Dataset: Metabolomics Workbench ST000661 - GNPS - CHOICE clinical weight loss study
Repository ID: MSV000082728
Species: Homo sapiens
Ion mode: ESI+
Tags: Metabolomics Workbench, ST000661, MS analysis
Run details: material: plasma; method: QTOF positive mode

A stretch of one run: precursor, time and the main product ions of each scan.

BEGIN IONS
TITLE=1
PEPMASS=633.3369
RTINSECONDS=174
633.3445 100
469.2226 15
59.0653 6
572.9582 4
END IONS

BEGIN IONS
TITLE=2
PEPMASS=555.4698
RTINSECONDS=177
372.1019 100
282.0479 41
267.9928 40
356.0668 31
223.0595 25
59.0708 23
371.1081 21
371.0963 14
59.0626 13
355.0708 8
537.4299 8
END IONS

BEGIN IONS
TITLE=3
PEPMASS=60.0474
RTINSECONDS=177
60.0481 100
60.0823 30
60.0596 24
END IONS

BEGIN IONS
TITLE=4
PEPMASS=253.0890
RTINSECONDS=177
195.0358 100
116.9686 76
59.0637 48
253.0896 12
134.9789 5
END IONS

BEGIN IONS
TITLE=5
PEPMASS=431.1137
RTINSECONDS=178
237.0834 100
195.0352 87
116.9684 21
END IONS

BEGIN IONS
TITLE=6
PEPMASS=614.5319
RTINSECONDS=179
281.2455 100
317.2667 70
614.5300 44
597.5086 38
263.2342 33
579.4867 30
245.2260 29
579.5189 20
299.2613 19
561.4791 13
561.4983 10
280.2299 9
403.3651 8
211.1670 7
405.3521 6
299.2805 5
END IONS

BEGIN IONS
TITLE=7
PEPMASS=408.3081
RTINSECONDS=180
250.1780 100
408.3070 73
221.1755 62
266.1739 29
406.2903 28
81.0209 15
362.3034 12
178.1178 11
150.0879 9
206.1534 6
94.0266 6
362.3256 6
220.1676 5
192.1374 5
END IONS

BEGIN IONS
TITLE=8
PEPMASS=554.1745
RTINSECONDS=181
371.1009 100
355.0699 67
223.0602 27
266.9991 20
281.0504 20
554.1704 16
207.0335 11
537.1610 8
END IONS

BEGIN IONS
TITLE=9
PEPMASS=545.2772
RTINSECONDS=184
435.1714 100
229.0041 36
545.2747 33
183.0424 25
379.1149 22
379.1051 6
201.0418 6
END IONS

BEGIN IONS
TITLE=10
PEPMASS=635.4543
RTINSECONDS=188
635.4540 100
355.2163 19
353.1859 8
337.2024 3
383.3032 2
373.2203 2
195.0619 1
59.0625 1
441.3958 1
165.0281 1
END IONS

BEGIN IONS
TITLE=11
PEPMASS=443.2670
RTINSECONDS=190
309.2104 100
443.2691 95
323.2253 17
383.2477 11
327.2195 8
END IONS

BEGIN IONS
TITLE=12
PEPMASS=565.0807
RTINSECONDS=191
371.0541 100
195.0357 38
565.0890 11
329.0051 10
310.9962 9
353.0468 5
116.9681 5
END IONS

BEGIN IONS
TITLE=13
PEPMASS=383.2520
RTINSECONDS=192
323.2271 100
383.2533 34
341.2294 6
341.2410 4
END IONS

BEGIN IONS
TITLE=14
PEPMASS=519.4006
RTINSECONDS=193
519.4004 100
235.0779 47
195.0359 29
461.2909 21
239.1588 14
303.2308 9
517.6543 6
351.3104 5
501.3982 5
116.9645 3
END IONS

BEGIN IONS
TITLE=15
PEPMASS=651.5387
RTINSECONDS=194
651.5384 100
399.2949 22
633.5496 10
293.2341 6
633.5282 5
577.5033 5
307.2435 3
385.2788 2
318.2024 1
185.0880 1
END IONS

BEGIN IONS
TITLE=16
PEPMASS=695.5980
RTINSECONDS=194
351.3077 100
580.5386 66
695.5942 37
411.0326 24
635.4558 24
309.2097 16
323.2320 8
635.4807 6
429.0451 5
667.5480 5
END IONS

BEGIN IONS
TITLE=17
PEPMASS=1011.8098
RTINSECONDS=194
667.5189 100
1011.8089 95
727.5359 12
309.2110 5
END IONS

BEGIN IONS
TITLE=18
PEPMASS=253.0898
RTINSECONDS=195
195.0352 100
116.9686 79
59.0639 42
253.0889 9
134.9781 7
114.9530 4
END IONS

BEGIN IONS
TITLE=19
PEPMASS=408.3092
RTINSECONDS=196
250.1768 100
221.1747 64
408.3063 25
362.3008 24
266.1722 22
81.0203 14
206.1514 11
192.1362 9
248.1621 8
178.1195 8
307.2489 7
94.0277 7
294.1702 7
150.0885 6
164.1036 6
220.1660 5
END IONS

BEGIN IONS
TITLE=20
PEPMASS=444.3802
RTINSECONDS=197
444.3793 100
59.0636 99
310.2121 21
324.2270 18
323.2353 14
383.2423 7
342.2382 5
309.2072 5
250.1994 4
END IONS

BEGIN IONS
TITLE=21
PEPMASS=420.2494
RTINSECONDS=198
338.1954 100
325.0447 34
356.2201 24
336.1869 19
313.0026 19
379.2376 16
338.2181 15
337.1601 15
403.1259 8
228.9148 6
195.0305 6
379.2227 4
END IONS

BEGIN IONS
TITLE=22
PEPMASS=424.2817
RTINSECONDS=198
323.2263 100
424.2798 37
341.2367 20
383.2450 17
237.1466 13
266.1499 6
322.2115 5
383.2789 4
END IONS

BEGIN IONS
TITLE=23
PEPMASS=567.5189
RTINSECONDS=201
567.5238 100
59.0656 24
286.2543 21
509.3022 17
549.3851 13
507.2322 12
491.4484 11
509.3196 7
532.4387 6
373.3460 5
491.2851 4
373.3310 2
END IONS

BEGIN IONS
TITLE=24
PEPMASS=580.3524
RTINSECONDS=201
195.0359 100
116.9694 12
END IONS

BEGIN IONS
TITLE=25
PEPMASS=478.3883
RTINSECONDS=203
478.3877 100
460.3770 41
442.3662 16
195.0361 12
176.0702 9
414.3770 9
442.3822 8
424.3507 8
164.0728 7
140.0661 6
136.0771 2
195.0555 2
192.1032 2
END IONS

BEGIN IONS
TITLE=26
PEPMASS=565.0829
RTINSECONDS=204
371.0541 100
195.0365 27
329.0077 12
565.0840 9
310.9970 7
END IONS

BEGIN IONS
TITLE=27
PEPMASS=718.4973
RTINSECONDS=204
718.5050 100
184.0742 24
184.0919 4
END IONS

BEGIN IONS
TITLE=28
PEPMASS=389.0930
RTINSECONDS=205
195.0363 100
116.9686 34
371.0522 23
134.9794 4
END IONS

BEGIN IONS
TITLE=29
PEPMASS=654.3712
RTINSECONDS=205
637.3376 100
654.3627 12
581.2796 10
353.1894 8
525.2128 4
END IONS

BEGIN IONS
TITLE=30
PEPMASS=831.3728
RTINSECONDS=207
831.3739 100
195.0366 27
637.3469 10
618.0158 10
618.9897 8
637.0214 7
813.0443 6
619.0115 4
637.2795 3
441.9810 3
637.3881 2
116.9674 2
813.0788 2
637.3308 1
184.0749 1
END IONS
